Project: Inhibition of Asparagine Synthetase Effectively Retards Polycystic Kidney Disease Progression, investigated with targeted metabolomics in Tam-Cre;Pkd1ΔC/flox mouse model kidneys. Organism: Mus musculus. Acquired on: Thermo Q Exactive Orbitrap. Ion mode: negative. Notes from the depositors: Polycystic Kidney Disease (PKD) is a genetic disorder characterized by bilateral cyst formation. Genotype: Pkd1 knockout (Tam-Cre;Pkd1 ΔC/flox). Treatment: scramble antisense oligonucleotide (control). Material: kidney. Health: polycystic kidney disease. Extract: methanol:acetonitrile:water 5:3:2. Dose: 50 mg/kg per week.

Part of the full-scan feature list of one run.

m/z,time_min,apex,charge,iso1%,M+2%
537.489,3.09,2.5e5,1,44,-
65.015,3.09,8.3e4,-,-,-
538.387,3.09,6.8e4,-,-,-
70.312,3.10,8.0e4,-,-,-
271.119,3.10,7.0e4,-,-,-
120.032,3.10,2.3e5,-,-,-
255.088,3.10,1.1e5,-,-,-
97.328,3.10,1.1e5,-,-,-
325.275,3.10,3.8e5,1,23,-
68.061,3.10,1.6e5,-,-,-
669.298,3.10,9.1e4,-,-,-
343.266,3.11,1.0e5,-,-,-
815.608,3.11,6.7e4,-,-,-
134.047,3.11,6.4e4,-,-,-
327.254,3.11,5.0e5,1,22,-
70.312,3.11,2.2e5,-,-,-
639.576,3.11,1.3e5,1,56,-
806.498,3.11,7.1e4,-,-,-
587.453,3.12,5.5e5,1,35,-
67.950,3.12,4.2e5,-,-,-
521.334,3.12,3.1e5,-,-,-
393.296,3.12,2.0e5,-,-,-
363.252,3.12,1.6e5,-,-,-
569.329,3.12,1.3e5,-,-,-
381.174,3.12,1.1e5,-,-,-
72.993,3.12,9.3e4,-,-,-
680.477,3.12,8.8e4,-,-,-
133.992,3.12,7.0e4,-,-,-
80.917,3.12,5.9e5,-,-,-
833.618,3.12,8.7e4,-,-,-
647.420,3.12,8.1e4,-,-,-
261.985,3.12,7.0e4,-,-,-
615.360,3.12,6.8e4,-,-,-
537.384,3.13,3.6e5,-,-,-
389.331,3.13,1.3e5,-,-,-
132.923,3.13,9.0e4,-,-,-
789.548,3.13,7.1e4,-,-,-
614.544,3.13,7.1e4,-,-,-
538.377,3.13,6.9e4,-,-,-
309.174,3.13,6.4e4,-,-,-
227.015,3.13,7.3e4,-,-,-
203.056,3.13,6.5e4,-,-,-
159.939,3.14,7.1e5,-,-,-
169.051,3.14,6.5e4,-,-,-
474.388,3.15,1.3e5,-,-,-
97.328,3.15,1.2e5,-,-,-
395.293,3.15,1.1e5,-,-,-
821.566,3.15,8.2e4,-,-,-
88.004,3.16,2.8e5,-,-,-
680.478,3.16,6.3e4,-,-,-
393.278,3.16,1.1e5,-,-,-
201.958,3.17,2.6e5,-,-,-
459.351,3.17,9.8e4,-,-,-
521.387,3.17,6.3e4,-,-,-
129.019,3.18,1.4e5,-,-,-
417.205,3.18,1.2e5,-,-,-
512.290,3.18,6.6e4,-,-,-
240.059,3.18,6.5e4,-,-,-
595.370,3.18,6.4e4,-,-,-
701.594,3.18,2.0e5,-,-,-
539.326,3.18,8.0e4,-,-,-
618.485,3.18,6.8e4,-,-,-
846.614,3.18,6.7e4,-,-,-
389.335,3.18,6.4e4,-,-,-
441.250,3.19,7.3e4,-,-,-
212.979,3.19,6.2e4,-,-,-
389.294,3.19,2.7e5,-,-,-
136.863,3.19,1.6e5,-,-,-
223.118,3.19,7.1e4,-,-,-
116.933,3.20,2.1e5,-,-,-
637.560,3.21,4.2e5,1,44,-
343.241,3.21,1.1e5,1,31,-
97.328,3.21,1.1e5,-,-,-
452.278,3.21,9.0e4,-,-,-
355.285,3.21,7.7e4,-,-,-
645.130,3.21,6.7e4,-,-,-
781.656,3.21,6.5e4,-,-,-
313.079,3.22,1.1e5,-,-,-
403.252,3.22,9.0e4,-,-,-
431.356,3.22,3.9e5,1,33,-
315.254,3.22,1.5e5,1,36,-
539.505,3.22,1.1e5,-,-,-
509.335,3.22,1.1e5,-,-,-
669.459,3.22,6.7e4,-,-,-
365.237,3.23,4.8e5,-,-,-
743.641,3.23,2.9e5,1,58,-
180.034,3.23,2.6e5,-,-,-
575.453,3.23,2.6e5,1,39,-
305.225,3.23,1.8e5,-,-,-
66.616,3.23,1.2e5,-,-,-
366.217,3.23,7.2e4,-,-,-
342.173,3.24,7.4e4,-,-,-
369.266,3.24,7.0e4,-,-,-
877.509,3.24,6.3e4,-,-,-
99.926,3.24,3.4e5,-,-,-
83.058,3.24,3.0e5,-,-,-
460.283,3.24,1.1e5,-,-,-
450.297,3.24,6.3e4,-,-,-
136.863,3.24,1.3e5,-,-,-
83.170,3.24,1.2e5,-,-,-
433.333,3.24,8.5e4,-,-,-
847.443,3.25,1.5e5,-,-,-
83.025,3.26,3.9e5,-,-,-
173.046,3.26,5.0e5,-,-,-
721.502,3.27,5.3e5,-,-,-
156.945,3.27,3.4e5,-,-,-
367.358,3.27,7.5e4,-,-,-
403.306,3.27,1.1e5,-,-,-
393.278,3.28,4.5e5,1,24,41
417.322,3.28,7.9e5,1,26,-
83.025,3.28,6.6e5,-,-,-
366.217,3.28,6.8e4,-,-,-
96.009,3.29,7.0e4,-,-,-
155.002,3.31,4.5e5,-,-,-
743.641,3.31,1.5e5,1,48,-
575.453,3.31,1.0e5,1,49,-
903.525,3.31,8.0e4,-,-,-
365.237,3.32,2.6e5,-,-,-
342.173,3.32,1.0e5,-,-,-
97.328,3.32,9.2e4,-,-,-
538.377,3.32,7.2e4,-,-,-
431.356,3.33,2.3e5,1,27,-
509.336,3.33,8.6e4,-,-,-
159.030,3.33,6.3e4,-,-,-
80.917,3.33,5.3e5,-,-,-
78.919,3.33,5.1e5,-,-,-
355.285,3.33,7.4e4,-,-,-
159.939,3.33,7.8e5,-,-,-
155.002,3.33,4.4e5,-,-,-
68.996,3.33,2.2e5,-,-,-
222.121,3.33,8.9e4,-,-,-
180.034,3.34,3.1e5,-,-,-
369.258,3.34,1.2e5,-,-,-
403.289,3.34,8.3e4,-,-,-
271.228,3.34,7.1e4,-,-,-
201.113,3.34,6.9e4,-,-,-
593.373,3.34,3.7e5,-,-,-
389.293,3.34,2.3e5,-,-,-
342.178,3.34,1.8e5,-,-,-
766.505,3.34,8.8e4,-,-,-
352.206,3.34,7.2e4,-,-,-
342.247,3.35,2.1e5,-,-,-
663.575,3.35,1.3e5,1,66,-
591.321,3.35,1.2e5,-,-,-
848.447,3.35,8.9e4,-,-,-
573.310,3.35,7.8e4,-,-,-
680.478,3.35,6.2e4,-,-,-
421.148,3.35,1.3e5,-,-,-
248.582,3.35,1.2e5,-,-,-
723.516,3.36,1.4e5,1,33,-
775.540,3.36,1.5e5,-,-,-
196.028,3.37,8.8e4,-,-,-
359.296,3.37,1.3e5,-,-,-
391.252,3.37,8.5e4,-,-,-
677.550,3.38,4.4e5,-,-,-
473.385,3.38,3.8e5,-,-,-
817.580,3.38,2.6e5,-,-,-
589.336,3.38,2.6e5,-,-,-
625.560,3.38,2.2e5,-,-,-
588.342,3.38,2.1e5,-,-,-
614.358,3.38,1.9e5,1,40,-
535.403,3.38,1.9e5,-,-,-
626.563,3.38,1.6e5,-,-,-
740.521,3.38,1.5e5,1,39,-
669.298,3.38,1.4e5,-,-,-
760.512,3.38,7.9e4,-,-,-
309.174,3.38,7.3e4,-,-,-
561.438,3.38,7.3e4,-,-,-
155.866,3.38,7.2e4,-,-,-
677.449,3.38,6.6e4,-,-,-
865.452,3.38,6.5e4,-,-,-
106.041,3.38,7.1e5,-,-,-
126.965,3.39,5.5e5,-,-,-
207.106,3.39,1.3e5,-,-,-
611.384,3.39,1.5e5,-,-,-
704.569,3.39,8.4e4,-,-,-
429.213,3.40,6.9e5,1,25,-
485.272,3.40,4.0e5,1,33,-
240.077,3.40,1.4e5,-,-,-
371.138,3.40,9.9e4,-,-,-
116.939,3.40,9.4e4,-,-,-
446.170,3.40,9.3e4,-,-,-
596.348,3.40,9.0e4,-,-,-
313.114,3.40,7.0e4,-,-,-
587.339,3.40,5.7e5,-,-,-
161.914,3.40,2.5e5,-,-,-
443.242,3.40,2.3e5,1,26,43
366.217,3.40,8.5e4,-,-,-
297.120,3.40,8.1e4,-,-,-
571.326,3.40,7.1e4,-,-,-
302.073,3.40,7.1e4,-,-,-
470.261,3.40,6.6e4,-,-,-
597.368,3.40,6.3e4,-,-,-
766.531,3.41,1.9e5,-,-,-
83.025,3.41,3.8e5,-,-,-
680.550,3.41,8.6e4,-,-,-
670.301,3.41,7.6e4,-,-,-
524.278,3.42,7.5e4,-,-,-
821.187,3.42,6.4e5,-,-,-
797.163,3.42,5.5e5,-,-,-
277.051,3.42,3.1e5,-,-,-
678.553,3.42,2.2e5,-,-,-
679.546,3.42,1.8e5,-,-,-
569.329,3.42,1.6e5,-,-,-
91.022,3.42,1.2e5,-,-,-
760.492,3.42,8.7e4,-,-,-
731.436,3.42,8.7e4,-,-,-
818.213,3.42,8.0e4,-,-,-
138.890,3.42,7.7e4,-,-,-
838.560,3.42,7.2e4,-,-,-
115.921,3.42,6.7e4,-,-,-
705.571,3.42,6.3e4,-,-,-
794.547,3.43,1.0e5,-,-,-
817.212,3.43,8.9e4,-,-,-
124.007,3.43,6.8e4,-,-,-
822.562,3.43,7.3e4,-,-,-
478.294,3.44,1.0e5,-,-,-
240.059,3.44,6.4e5,1,12,8
132.900,3.44,4.4e5,-,-,-
99.926,3.44,3.2e5,-,-,-
137.892,3.44,3.2e5,-,-,-
149.010,3.44,2.5e5,-,-,-
803.197,3.44,2.2e5,-,-,-
804.197,3.44,1.9e5,1,65,29
297.047,3.44,1.1e5,-,-,-
276.054,3.44,8.5e4,-,-,-
387.097,3.44,8.2e4,-,-,-
130.957,3.44,6.7e4,-,-,-
313.079,3.45,7.8e5,-,-,-
822.185,3.45,5.2e5,1,47,22
429.213,3.45,4.6e5,-,-,-
166.040,3.45,2.8e5,-,-,-
798.163,3.45,2.5e5,1,37,-
224.028,3.45,2.1e5,-,-,-
314.078,3.45,1.6e5,-,-,-
225.025,3.45,1.4e5,-,-,-
91.022,3.45,1.3e5,-,-,-
153.869,3.45,1.2e5,-,-,-
88.130,3.45,7.7e4,-,-,-
97.328,3.45,7.5e4,-,-,-
83.025,3.45,3.6e5,-,-,-
590.339,3.45,1.0e5,-,-,-
225.062,3.45,7.9e4,-,-,-
407.266,3.45,6.8e4,-,-,-
315.075,3.46,1.0e5,-,-,-
224.032,3.46,7.2e4,-,-,-
767.542,3.47,6.8e4,-,-,-
759.509,3.47,6.7e4,-,-,-
820.563,3.47,1.6e5,-,-,-
321.280,3.47,1.2e5,-,-,-
423.384,3.47,8.4e4,-,-,-
536.407,3.48,8.1e4,-,-,-
84.009,3.48,7.4e4,-,-,-
97.328,3.48,7.0e4,-,-,-
227.041,3.48,6.8e4,-,-,-
117.933,3.49,1.1e5,-,-,-
369.301,3.49,2.0e5,-,-,-
389.293,3.50,1.9e5,-,-,-
339.327,3.50,9.9e4,-,-,-
97.328,3.50,7.1e4,-,-,-
353.200,3.50,7.0e4,-,-,-
266.151,3.50,6.4e4,-,-,-
419.151,3.51,2.9e5,-,-,-
808.513,3.51,6.6e4,-,-,-
117.932,3.52,9.7e4,-,-,-
134.897,3.52,9.3e4,-,-,-
429.213,3.55,1.8e5,-,-,-
513.365,3.55,9.2e4,-,-,-
352.207,3.55,7.5e4,-,-,-
353.342,3.55,7.2e4,-,-,-
199.098,3.55,6.3e4,-,-,-
389.293,3.55,1.7e5,-,-,-
325.311,3.55,6.4e4,-,-,-
80.917,3.55,5.2e5,-,-,-
136.863,3.55,1.2e5,-,-,-
135.042,3.57,6.6e4,-,-,-
80.917,3.58,5.5e5,-,-,-
389.293,3.58,1.8e5,-,-,-
395.293,3.58,7.0e4,-,-,-
99.926,3.59,3.6e5,-,-,-
740.520,3.59,1.1e5,-,-,-
594.510,3.59,8.9e4,-,-,-
367.358,3.60,1.6e5,1,37,-
342.173,3.60,1.3e5,-,-,-
99.020,3.60,6.9e4,-,-,-
83.025,3.60,4.9e5,-,-,-
652.425,3.60,7.4e4,-,-,-
134.897,3.61,8.1e4,-,-,-
570.466,3.61,1.4e5,-,-,-
401.141,3.61,1.0e5,-,-,-
349.091,3.62,7.5e4,-,-,-
218.852,3.62,8.7e4,-,-,-
217.854,3.63,2.8e5,-,-,-
347.094,3.63,1.2e5,-,-,-
158.943,3.63,9.2e4,-,-,-
313.114,3.63,6.7e4,-,-,-
654.461,3.64,9.3e4,-,-,-
655.456,3.64,8.8e4,-,-,-
68.174,3.64,8.6e4,-,-,-
99.926,3.64,5.3e5,-,-,-
87.009,3.64,4.3e5,-,-,-
757.657,3.64,3.3e5,-,-,-
321.238,3.64,1.7e5,-,-,-
344.175,3.64,1.3e5,-,-,-
117.926,3.64,1.2e5,-,-,-
115.004,3.64,9.5e4,-,-,-
397.254,3.64,9.1e4,-,-,-
158.935,3.64,9.0e4,-,-,-
330.273,3.64,7.8e4,-,-,-
80.917,3.64,5.4e5,-,-,-
567.536,3.64,4.4e5,1,33,-
114.949,3.64,3.9e5,-,-,-
758.660,3.64,3.0e5,-,-,-
160.943,3.64,1.4e5,-,-,-
70.816,3.64,8.6e4,-,-,-
486.273,3.64,8.1e4,-,-,-
200.986,3.64,7.4e4,-,-,-
877.510,3.64,6.4e4,-,-,-
383.190,3.64,6.3e4,-,-,-
319.241,3.65,4.0e5,1,27,-
107.923,3.65,1.1e5,-,-,-
592.323,3.65,6.3e4,-,-,-
523.349,3.66,1.7e5,-,-,-
214.859,3.66,1.6e5,-,-,-
570.331,3.66,7.8e4,-,-,-
759.661,3.66,7.1e4,-,-,-
115.921,3.66,7.0e4,-,-,-
99.926,3.67,5.7e5,-,-,-
589.469,3.67,4.1e5,1,46,-
201.958,3.67,3.2e5,-,-,-
446.376,3.67,2.9e5,-,-,-
329.270,3.67,2.8e5,-,-,-
429.213,3.67,2.0e5,-,-,-
653.459,3.67,1.6e5,-,-,-
740.520,3.67,1.2e5,-,-,-
68.174,3.67,9.4e4,-,-,-
153.869,3.67,9.0e4,-,-,-
100.926,3.67,8.5e4,-,-,-
101.934,3.67,7.5e4,-,-,-
241.073,3.67,9.8e4,-,-,-
115.950,3.67,6.5e4,-,-,-
132.923,3.68,8.7e4,-,-,-
156.945,3.68,6.7e5,-,-,-
87.009,3.68,5.2e5,-,-,-
114.020,3.68,1.0e5,-,-,-
271.228,3.68,7.9e4,-,-,-
95.952,3.68,7.6e4,-,-,-
441.263,3.68,6.9e4,-,-,-
138.890,3.68,6.7e4,-,-,-
344.170,3.68,6.6e4,-,-,-
561.401,3.68,6.6e4,-,-,-
112.955,3.69,1.7e5,-,-,-
273.075,3.69,7.4e4,-,-,-
405.268,3.69,1.0e5,-,-,-
759.509,3.69,7.1e4,-,-,-
342.178,3.70,2.9e5,-,-,-
468.289,3.70,7.2e4,-,-,-
534.354,3.70,7.0e4,-,-,-
99.926,3.70,4.5e5,-,-,-
639.575,3.70,1.7e5,1,58,-
513.365,3.70,8.1e4,-,-,-
426.187,3.70,7.9e4,-,-,-
471.388,3.70,7.5e4,-,-,-
342.173,3.71,1.3e5,-,-,-
65.015,3.72,1.4e5,-,-,-
331.140,3.72,7.9e4,-,-,-
245.103,3.72,2.7e5,1,22,-
136.863,3.72,1.0e5,-,-,-
299.114,3.72,7.3e4,-,-,-
161.100,3.72,6.9e4,-,-,-
525.201,3.72,6.4e4,-,-,-
187.061,3.73,2.1e5,-,-,-
217.072,3.73,2.0e5,-,-,-
303.109,3.73,1.1e5,-,-,-
301.129,3.73,1.0e5,-,-,-
185.046,3.73,9.1e4,-,-,-
201.040,3.73,9.0e4,-,-,-
465.307,3.73,7.4e4,-,-,-
247.119,3.73,6.4e4,-,-,-
459.351,3.73,6.2e4,-,-,-
87.009,3.73,6.7e5,-,-,-
100.934,3.73,3.9e5,-,-,-
366.223,3.73,3.3e5,-,-,-
203.056,3.73,1.9e5,-,-,-
171.066,3.73,1.5e5,-,-,-
255.088,3.73,1.4e5,-,-,-
189.040,3.73,1.3e5,-,-,-
144.923,3.73,9.7e4,-,-,-
97.328,3.73,7.9e4,-,-,-
585.528,3.73,7.3e4,1,52,-
127.076,3.73,7.2e4,-,-,-
201.077,3.73,2.8e5,-,-,-
207.106,3.73,2.2e5,-,-,-
213.077,3.73,1.3e5,-,-,-
73.030,3.73,1.3e5,-,-,-
97.066,3.73,1.2e5,-,-,-
247.082,3.73,1.2e5,-,-,-
136.863,3.73,1.2e5,-,-,-
102.020,3.73,1.2e5,-,-,-
237.098,3.73,1.1e5,-,-,-
